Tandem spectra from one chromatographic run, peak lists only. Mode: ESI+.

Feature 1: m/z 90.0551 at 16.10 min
90.0548,1.00 71.9292,0.42 80.1073,0.04

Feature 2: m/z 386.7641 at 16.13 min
295.1958,1.00 86.0970,0.16 296.1973,0.09 294.1842,0.05 181.0276,0.05
293.1764,0.04 355.2708,0.04 104.1061,0.04

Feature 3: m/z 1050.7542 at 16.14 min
1050.7542,1.00 1041.8656,0.03 1008.6973,0.03 756.5443,0.02 780.5551,0.02
757.5571,0.01 499.2513,0.01 998.2244,0.01 1018.7132,0.01

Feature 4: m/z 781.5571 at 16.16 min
781.5560,1.00 722.4854,0.68 146.9817,0.67 598.4896,0.63 184.0747,0.33
576.5088,0.24 86.0966,0.18 318.1725,0.11 60.0787,0.08 597.4864,0.07
574.4998,0.06 478.3329,0.06 721.4803,0.05 87.0992,0.05 577.5225,0.04
698.2597,0.04 754.1482,0.04 756.5492,0.04 576.5556,0.04 697.4872,0.04
71.0716,0.03 466.2340,0.03 634.2311,0.03

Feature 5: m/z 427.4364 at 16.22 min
427.4362,1.00 395.4094,0.17 339.3432,0.16 73.0476,0.04 379.2704,0.03
353.3626,0.03 411.7542,0.02 339.2681,0.02 302.2571,0.02 159.1198,0.01
411.0344,0.01 413.4188,0.01 291.2080,0.01 295.2072,0.01

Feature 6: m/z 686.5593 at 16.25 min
525.4128,1.00 89.0629,0.82 544.8399,0.81 192.1366,0.51 555.2467,0.47
195.1131,0.40 146.9797,0.39 403.1689,0.39 261.1068,0.39 494.7693,0.38
477.2644,0.35 551.5153,0.33 291.2248,0.33 151.0354,0.32 268.9983,0.31
115.0748,0.30 193.0527,0.30 81.0305,0.29 644.6100,0.28 243.1195,0.28
576.5084,0.25 265.1198,0.22 202.2179,0.20 59.0458,0.19 57.0696,0.19
262.1071,0.18 495.1179,0.18 498.3811,0.17

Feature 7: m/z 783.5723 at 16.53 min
783.5750,1.00 600.5106,0.02 756.5611,0.02 734.5993,0.02 778.5329,0.02
761.5629,0.02 493.8462,0.01 776.3400,0.01 684.3618,0.01 628.4347,0.01

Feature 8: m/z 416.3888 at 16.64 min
416.3867,1.00 132.1016,0.78 398.3801,0.64 311.2952,0.52 360.3323,0.27
77.0056,0.24 384.3653,0.24 86.0947,0.20 346.3140,0.19 62.9896,0.18
206.0389,0.15 153.1612,0.12 132.0783,0.11 191.1404,0.10 150.1093,0.09
329.2851,0.09 310.2854,0.09 295.1938,0.09 353.2687,0.09 302.8902,0.09
344.4243,0.08 385.3480,0.08 130.1614,0.07 211.0251,0.07 353.1606,0.07
328.3010,0.07 187.2257,0.06 328.2133,0.05

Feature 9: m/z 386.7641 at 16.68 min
295.1951,1.00 86.0966,0.16 296.2008,0.14 293.1800,0.12 125.0016,0.08
239.2368,0.06 369.3154,0.04

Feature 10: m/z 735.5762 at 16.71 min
184.0741,1.00 185.0768,0.16 735.5746,0.10

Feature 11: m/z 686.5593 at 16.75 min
679.3956,1.00 525.4138,0.95 497.3847,0.89 558.8928,0.84 105.0729,0.83
545.4628,0.58 135.1186,0.55 331.1633,0.52 125.0576,0.45 558.9833,0.42
100.1173,0.40 339.0953,0.37 524.7500,0.36 585.4590,0.33 545.1891,0.31
209.7981,0.27 261.1100,0.27 59.0477,0.26 417.7618,0.17 297.9494,0.14
643.2612,0.10 521.4526,0.06 679.5336,0.05 105.0974,0.05

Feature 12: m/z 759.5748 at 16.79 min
184.0745,1.00 185.0757,0.14 759.5726,0.12

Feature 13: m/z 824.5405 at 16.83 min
756.5505,1.00 146.9816,0.21 697.4772,0.20 573.4893,0.13 86.0956,0.11
757.5569,0.10 551.5058,0.09 480.3291,0.08 559.9276,0.07 478.3260,0.07
777.4391,0.06 184.0697,0.05 176.0993,0.05 487.3983,0.04 754.5288,0.04

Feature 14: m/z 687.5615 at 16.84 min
65.0400,1.00 101.0593,0.72 103.0739,0.71 344.0228,0.59 250.7938,0.55
447.2473,0.54 205.1191,0.49 228.2316,0.42 361.2762,0.39 465.3414,0.37
360.3207,0.35 249.1436,0.30 494.7892,0.29 375.1999,0.27 191.7689,0.27
353.1508,0.27 498.3824,0.26 121.0270,0.25 529.4586,0.25 526.4080,0.14
207.1577,0.13 315.2294,0.11 484.8518,0.11 180.1471,0.11 513.4832,0.11
357.0797,0.08 250.8413,0.05

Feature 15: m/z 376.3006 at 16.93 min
71.0485,1.00 183.9809,0.68 67.0527,0.47 284.8578,0.38 109.1000,0.25
280.2182,0.23 221.1162,0.19 231.1719,0.17 97.9485,0.16 255.0917,0.15
328.2746,0.14 303.2111,0.07 80.8962,0.05

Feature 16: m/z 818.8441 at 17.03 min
818.8461,1.00 481.5114,0.37 481.2832,0.06 551.4987,0.05 481.3229,0.03
580.2856,0.02 635.3786,0.02 480.5172,0.02 810.0490,0.02

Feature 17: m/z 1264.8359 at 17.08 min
780.5542,1.00 721.4794,0.18 781.5588,0.12 597.4846,0.07

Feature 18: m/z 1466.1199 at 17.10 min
1466.1204,1.00 184.0740,0.72 732.5557,0.39 734.5706,0.37 746.5705,0.06
735.5779,0.04 86.0972,0.03 748.5849,0.03 733.5571,0.03 166.0587,0.03

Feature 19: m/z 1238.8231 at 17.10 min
754.5401,1.00 695.4644,0.20 755.5427,0.10 754.0486,0.09 753.5399,0.08
571.4741,0.06 86.0975,0.06 146.9837,0.04

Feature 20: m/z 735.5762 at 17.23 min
184.0749,1.00 185.0780,0.13 735.5760,0.11

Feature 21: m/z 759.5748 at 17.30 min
184.0745,1.00 185.0774,0.17 759.5747,0.11

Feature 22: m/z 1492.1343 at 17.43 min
1492.1340,1.00 184.0745,0.65 758.5718,0.47 734.5704,0.31 759.5717,0.11
757.5562,0.08 198.0905,0.06 756.5509,0.05 86.0955,0.05 735.5710,0.04

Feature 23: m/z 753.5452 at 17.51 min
753.5422,1.00 699.8414,0.02 648.0356,0.02 577.1261,0.02 751.5358,0.01
497.3062,0.01 625.9209,0.01 552.5284,0.01 705.1170,0.01 721.2555,0.01
722.2582,0.01 695.4697,0.01 613.1355,0.01 624.3994,0.01 624.9319,0.01
724.4913,0.01 752.0204,0.01 478.3316,0.01 624.4250,0.01

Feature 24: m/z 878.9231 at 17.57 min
482.5143,1.00 397.4172,0.87 481.5114,0.75 398.4194,0.61 399.4185,0.06
483.5167,0.05

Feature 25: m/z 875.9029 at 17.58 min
479.4956,1.00 397.4167,0.88 480.4971,0.13 398.4217,0.07 325.0033,0.07
186.2199,0.05

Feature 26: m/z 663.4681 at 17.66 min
663.4685,1.00 495.2708,0.14 607.3945,0.12 551.3319,0.08 184.0723,0.06
591.3651,0.02 283.2614,0.02 608.3883,0.02 57.0681,0.02 591.3877,0.01
383.1410,0.01 513.1854,0.01 547.3246,0.01 640.4529,0.01 478.3460,0.01
439.1981,0.01 419.3825,0.01 266.1667,0.01 397.4240,0.01 166.0630,0.01
466.4289,0.01

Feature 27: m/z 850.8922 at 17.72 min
397.4179,1.00 454.4821,0.93 398.4205,0.85 453.4805,0.77 452.4255,0.04

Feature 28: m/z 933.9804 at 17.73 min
933.9791,1.00 481.5098,0.13 453.4786,0.07 736.0555,0.01 454.2242,0.01
480.4983,0.01 725.7778,0.01

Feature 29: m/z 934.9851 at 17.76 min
454.4833,1.00 453.4811,0.88 482.5145,0.82 481.5112,0.74 520.5099,0.08
163.0725,0.07 214.2540,0.06 756.5701,0.05 184.0737,0.05 270.3161,0.04

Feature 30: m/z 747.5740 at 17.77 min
747.5729,1.00 184.0728,0.07 732.5455,0.03 735.5731,0.03 692.3856,0.02
743.0286,0.01 725.6803,0.01 737.5954,0.01 741.6783,0.01 736.5671,0.01
744.9280,0.01 743.5533,0.01

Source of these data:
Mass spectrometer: 6545 Q-TOF LC/MS
Sample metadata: run type: pooled QC
Study: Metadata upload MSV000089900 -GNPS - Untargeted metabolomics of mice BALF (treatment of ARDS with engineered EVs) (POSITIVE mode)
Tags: BALF, Mouse, ARDS, Extracellular vesicles
Repository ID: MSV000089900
